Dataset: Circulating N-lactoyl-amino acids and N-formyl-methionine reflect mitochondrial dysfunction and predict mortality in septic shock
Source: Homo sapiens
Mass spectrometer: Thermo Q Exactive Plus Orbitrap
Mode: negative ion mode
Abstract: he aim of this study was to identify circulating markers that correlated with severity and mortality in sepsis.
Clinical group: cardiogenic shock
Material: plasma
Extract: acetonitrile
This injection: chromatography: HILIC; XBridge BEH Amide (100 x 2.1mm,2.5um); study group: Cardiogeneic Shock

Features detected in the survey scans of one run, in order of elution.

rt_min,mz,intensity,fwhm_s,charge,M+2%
8.19,313.186,1.8e5,15,1,-
8.19,309.105,7.2e4,17,-,-
8.19,313.089,7.1e4,16,-,-
8.19,230.076,5.2e4,15,-,-
8.19,331.100,4.8e4,15,-,-
8.19,333.066,4.2e4,21,-,-
8.19,228.105,4.0e4,23,-,-
8.19,146.966,4.0e4,63,-,-
8.19,391.108,3.3e4,23,-,-
8.19,327.201,3.2e4,9,-,-
8.19,431.100,3.0e4,21,-,-
8.19,299.170,2.8e4,23,-,-
8.19,331.182,2.7e4,19,-,-
8.19,475.136,2.3e4,10,-,-
8.19,283.133,2.3e4,12,-,-
8.19,473.111,2.1e4,15,-,-
8.21,349.097,5.3e4,19,-,-
8.21,283.068,2.7e4,16,-,-
8.21,192.088,2.3e4,86,-,-
8.21,191.108,2.0e4,18,-,-
8.23,265.057,1.1e5,19,-,-
8.23,243.075,4.0e4,19,-,-
8.23,105.019,3.7e4,119,-,-
8.23,349.040,2.7e4,20,-,-
8.25,227.101,3.9e5,28,-,-
8.25,267.094,1.3e5,17,-,-
8.25,229.081,7.0e4,19,-,-
8.25,397.042,4.4e4,32,-,-
8.27,347.060,5.1e4,20,-,-
8.27,431.043,2.0e4,14,-,-
8.29,91.030,2.1e5,5,-,-
8.29,415.069,3.0e4,20,-,-
8.29,451.046,2.1e4,14,-,-
8.29,497.072,2.0e4,6,-,-
8.36,294.179,3.3e4,273,-,-
8.42,180.952,3.7e4,85,-,-
8.42,411.043,2.5e4,165,-,-
8.42,128.010,2.1e4,91,-,-
8.44,141.023,2.2e4,15,-,-
8.48,91.030,2.1e5,15,-,-
8.53,172.950,2.9e4,81,-,-
8.53,120.020,2.3e4,224,-,-
8.55,352.946,2.9e4,51,-,-
8.57,368.919,2.1e4,45,-,-
8.59,173.129,6.1e4,10,-,-
8.64,95.980,4.1e4,217,-,-
8.64,172.950,3.3e4,82,-,-
8.68,368.976,3.3e4,191,-,-
8.68,384.951,2.8e4,30,-,-
8.72,426.961,2.8e4,59,-,-
8.72,448.989,2.2e4,50,-,-
8.74,103.022,2.8e4,128,-,-
8.74,605.979,2.0e4,13,-,-
8.76,114.980,5.5e4,310,-,-
8.83,130.041,3.0e4,266,-,-
8.83,160.893,2.4e4,227,-,-
8.85,91.030,2.2e5,13,-,-
8.87,433.014,2.7e4,134,-,-
8.87,159.894,2.3e4,235,-,-
8.89,190.932,2.1e4,22,-,-
8.91,237.091,2.4e4,163,-,-
8.91,344.210,2.2e4,6,-,-
8.94,236.870,5.5e4,145,-,-
8.94,191.108,3.1e4,62,-,-
8.94,141.013,2.0e4,85,-,-
8.96,242.873,5.8e4,158,-,-
8.96,485.936,5.7e4,72,-,-
8.96,504.012,3.7e4,46,-,-
8.98,427.001,4.1e4,54,-,-
8.98,464.957,2.0e4,60,-,-
9.00,509.004,2.4e4,55,-,-
9.02,96.970,7.7e5,103,-,-
9.02,238.870,9.7e4,148,-,-
9.02,465.990,8.8e4,60,-,-
9.02,300.005,5.4e4,48,-,-
9.02,226.976,2.3e4,17,-,-
9.02,316.847,2.2e4,77,-,-
9.02,139.051,2.0e4,129,-,-
9.04,658.068,2.5e4,63,-,-
9.04,711.983,2.2e4,46,-,-
9.06,190.036,1.2e5,64,-,-
9.06,343.967,3.8e4,45,-,-
9.06,690.001,2.6e4,41,-,-
9.08,342.000,9.2e5,50,-,-
9.08,463.954,1.1e5,68,-,-
9.08,191.029,8.0e4,66,-,-
9.08,590.005,6.4e4,50,-,-
9.08,477.939,3.9e4,41,-,-
9.11,508.001,1.1e5,68,-,-
9.11,191.011,7.5e4,32,-,-
9.11,86.001,2.8e4,45,-,-
9.13,425.998,2.7e5,67,-,-
9.13,91.030,2.1e5,9,-,-
9.13,461.965,1.3e5,70,1,-
9.13,190.018,7.8e4,68,-,-
9.13,523.975,3.5e4,60,-,-
9.13,424.003,2.4e4,57,-,-
9.15,200.986,1.6e5,115,-,-
9.15,294.994,7.7e4,41,-,-
9.15,688.997,6.9e4,35,-,-
